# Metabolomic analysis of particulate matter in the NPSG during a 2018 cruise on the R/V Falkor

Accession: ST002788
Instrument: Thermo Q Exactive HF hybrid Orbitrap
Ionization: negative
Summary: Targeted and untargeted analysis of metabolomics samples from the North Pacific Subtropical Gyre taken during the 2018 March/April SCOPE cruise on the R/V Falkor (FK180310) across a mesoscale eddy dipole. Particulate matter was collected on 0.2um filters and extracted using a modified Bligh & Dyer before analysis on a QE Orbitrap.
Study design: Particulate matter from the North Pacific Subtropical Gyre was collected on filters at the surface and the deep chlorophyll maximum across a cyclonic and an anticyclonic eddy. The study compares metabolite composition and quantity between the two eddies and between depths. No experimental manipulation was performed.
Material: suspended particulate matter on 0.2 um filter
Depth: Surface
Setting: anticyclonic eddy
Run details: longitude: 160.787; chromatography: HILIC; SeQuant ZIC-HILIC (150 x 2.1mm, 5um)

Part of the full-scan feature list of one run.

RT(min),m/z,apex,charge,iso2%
11.35,61.006,1.2e5,-,-
11.36,227.358,1.7e5,-,-
11.38,192.972,2.8e5,-,-
11.38,198.078,1.2e5,-,-
11.38,202.073,1.2e5,-,-
11.38,103.998,1.1e5,-,-
11.39,60.978,1.2e5,-,-
11.41,238.949,1.1e5,-,-
11.42,61.002,5.0e5,-,-
11.44,243.124,1.3e5,-,-
11.44,213.073,1.0e5,-,-
11.45,61.017,5.3e5,-,-
11.45,93.008,1.6e5,-,-
11.45,171.138,9.8e4,-,-
11.45,157.997,8.9e4,-,-
11.47,60.967,5.6e5,-,-
11.47,171.067,3.7e5,-,-
11.47,134.035,3.6e5,-,-
11.47,131.035,3.0e5,-,-
11.47,133.040,1.6e5,-,-
11.47,90.009,1.5e5,-,-
11.47,146.035,1.5e5,-,-
11.47,144.056,1.3e5,-,-
11.50,177.040,2.3e5,-,-
11.50,172.957,1.2e5,-,-
11.50,174.974,1.2e5,-,-
11.50,136.076,1.2e5,-,-
11.50,99.019,1.0e5,-,-
11.51,60.870,4.8e5,-,-
11.51,283.264,3.5e5,-,-
11.51,61.036,2.5e5,-,-
11.51,186.078,2.0e5,-,-
11.53,191.975,2.5e5,-,-
11.53,77.053,1.8e5,-,-
11.53,149.962,1.2e5,-,-
11.56,337.906,5.4e5,-,-
11.56,161.081,2.2e5,-,-
11.56,97.040,1.1e5,-,-
11.57,115.075,4.1e5,-,-
11.59,61.998,1.8e5,-,-
11.59,61.010,1.7e5,-,-
11.59,256.947,1.6e5,-,-
11.59,227.352,1.2e5,-,-
11.59,351.041,9.2e4,-,-
11.60,103.998,1.3e5,-,-
11.62,60.957,2.8e5,-,-
11.62,141.965,1.2e5,-,-
11.62,171.102,8.8e4,-,-
11.65,73.028,4.0e5,-,-
11.65,150.959,9.4e4,-,-
11.66,273.135,1.0e5,-,-
11.68,60.979,1.6e5,-,-
11.68,114.019,1.6e5,-,-
11.68,111.055,1.2e5,-,-
11.68,97.065,1.1e5,-,-
11.69,171.015,2.0e5,-,-
11.71,60.974,1.7e5,-,-
11.71,61.009,1.4e5,-,-
11.71,174.974,1.0e5,-,-
11.71,149.962,9.2e4,-,-
11.74,74.024,1.4e5,-,-
11.74,103.039,1.0e5,-,-
11.76,122.967,1.4e5,-,-
11.76,149.994,1.3e5,-,-
11.76,243.124,1.3e5,-,-
11.76,157.015,9.4e4,-,-
11.77,60.974,1.6e5,-,-
11.77,231.087,1.0e5,-,-
11.79,137.035,1.3e5,-,-
11.79,94.913,1.2e5,-,-
11.80,144.056,1.4e5,-,-
11.80,213.149,1.2e5,-,-
11.82,227.358,1.6e5,-,-
11.82,189.040,9.2e4,-,-
11.83,105.959,2.0e5,-,-
11.83,96.911,1.0e5,-,-
11.85,90.009,1.7e5,-,-
11.85,187.062,1.7e5,-,-
11.85,160.051,1.2e5,-,-
11.85,172.062,1.0e5,-,-
11.86,60.967,6.5e5,-,-
11.86,61.017,5.3e5,-,-
11.86,60.978,1.4e5,-,-
11.86,141.965,1.3e5,-,-
11.86,121.040,1.3e5,-,-
11.86,84.008,1.2e5,-,-
11.86,201.077,1.0e5,-,-
11.86,96.056,8.5e4,-,-
11.86,149.046,8.0e4,-,-
11.88,60.870,4.7e5,-,-
11.88,162.067,1.6e5,-,-
11.88,146.071,1.0e5,-,-
11.88,136.978,9.5e4,-,-
11.89,68.013,4.4e5,-,-
11.89,107.024,2.4e5,-,-
11.89,233.103,1.0e5,-,-
11.89,100.039,9.3e4,-,-
11.91,255.233,4.1e5,-,-
11.91,61.027,2.6e5,-,-
11.91,157.997,9.0e4,-,-
11.95,60.967,5.3e5,-,-
11.95,199.170,2.8e5,-,-
11.97,116.933,1.6e5,-,-
11.97,174.940,1.2e5,-,-
11.97,122.967,9.7e4,-,-
11.98,120.056,5.4e5,-,-
11.98,157.051,3.4e5,-,-
11.98,177.077,1.8e5,-,-
11.98,99.019,1.2e5,-,-
12.00,118.040,3.8e5,-,-
12.00,187.062,1.9e5,-,-
12.00,138.066,1.8e5,-,-
12.00,213.149,1.3e5,-,-
12.00,133.040,1.2e5,-,-
12.01,233.103,1.0e5,-,-
12.03,173.008,1.9e5,-,-
12.03,135.982,1.5e5,-,-
12.03,174.974,1.1e5,-,-
12.03,173.977,1.1e5,-,-
12.03,213.073,1.0e5,-,-
12.07,82.029,4.3e5,-,-
12.07,92.024,4.3e5,-,-
12.07,65.013,4.0e5,-,-
12.07,65.997,2.5e5,-,-
12.07,110.035,2.3e5,-,-
12.07,125.035,1.9e5,-,-
12.07,97.040,1.6e5,-,-
12.07,111.019,1.1e5,-,-
12.07,149.046,1.0e5,-,-
12.07,114.019,9.2e4,-,-
12.10,157.997,1.2e5,-,-
12.12,148.051,5.8e5,-,-
12.12,60.967,5.8e5,-,-
12.12,105.045,4.9e5,-,-
12.12,131.035,4.6e5,-,-
12.12,130.040,4.2e5,-,-
12.12,163.062,4.2e5,-,-
12.12,133.051,4.1e5,-,-
12.12,134.035,3.8e5,-,-
12.12,122.035,3.7e5,-,-
12.12,159.066,3.7e5,-,-
12.12,171.067,3.5e5,-,-
12.12,162.067,2.8e5,-,-
12.12,121.040,2.7e5,-,-
12.12,147.067,2.4e5,-,-
12.12,186.078,2.4e5,-,-
12.12,189.077,2.2e5,-,-
12.12,144.056,2.1e5,-,-
12.12,90.009,1.8e5,-,-
12.12,133.059,1.7e5,-,-
12.12,172.062,1.7e5,-,-
12.12,146.071,1.6e5,-,-
12.12,60.974,1.6e5,-,-
12.12,119.024,1.5e5,-,-
12.12,164.046,1.2e5,-,-
12.12,128.034,8.4e4,-,-
12.12,99.019,8.2e4,-,-
12.13,61.998,1.6e5,-,-
12.16,165.019,2.6e5,-,-
12.16,149.962,1.0e5,-,-
12.19,174.940,1.1e5,-,-
12.21,61.027,3.0e5,-,-
12.22,61.009,1.6e5,-,-
12.24,61.004,1.5e5,-,-
12.24,97.065,9.6e4,-,-
12.27,60.870,5.7e5,-,-
12.28,133.013,3.2e5,-,-
12.28,74.024,1.5e5,-,-
12.30,115.039,1.7e5,-,-
12.30,60.974,1.2e5,-,-
12.30,136.076,8.9e4,-,-
12.31,148.961,6.6e5,-,-
12.31,125.899,1.7e5,-,-
12.33,111.055,2.2e5,-,-
12.38,60.870,5.6e5,-,-
12.38,141.965,1.3e5,-,-
12.39,60.957,2.1e5,-,-
12.39,89.023,1.2e5,-,-
12.41,145.051,6.0e5,-,-
12.41,190.073,1.5e5,-,-
12.41,174.974,1.3e5,-,-
12.41,160.051,1.3e5,-,-
12.41,202.073,1.1e5,-,-
12.41,133.040,9.9e4,-,-
12.41,171.138,9.7e4,-,-
12.41,166.061,9.4e4,-,-
12.41,172.062,8.9e4,-,-
12.42,61.027,3.1e5,-,-
12.42,125.035,1.8e5,-,-
12.42,147.067,1.7e5,-,-
12.42,187.097,1.2e5,-,-
12.45,65.013,6.6e5,-,-
12.45,92.024,5.9e5,-,-
12.45,60.967,5.9e5,-,-
12.45,68.013,5.4e5,-,-
12.45,122.035,4.2e5,-,-
12.45,82.040,3.6e5,-,-
12.45,107.043,3.5e5,-,-
12.45,108.019,3.0e5,-,-
12.45,186.078,2.7e5,-,-
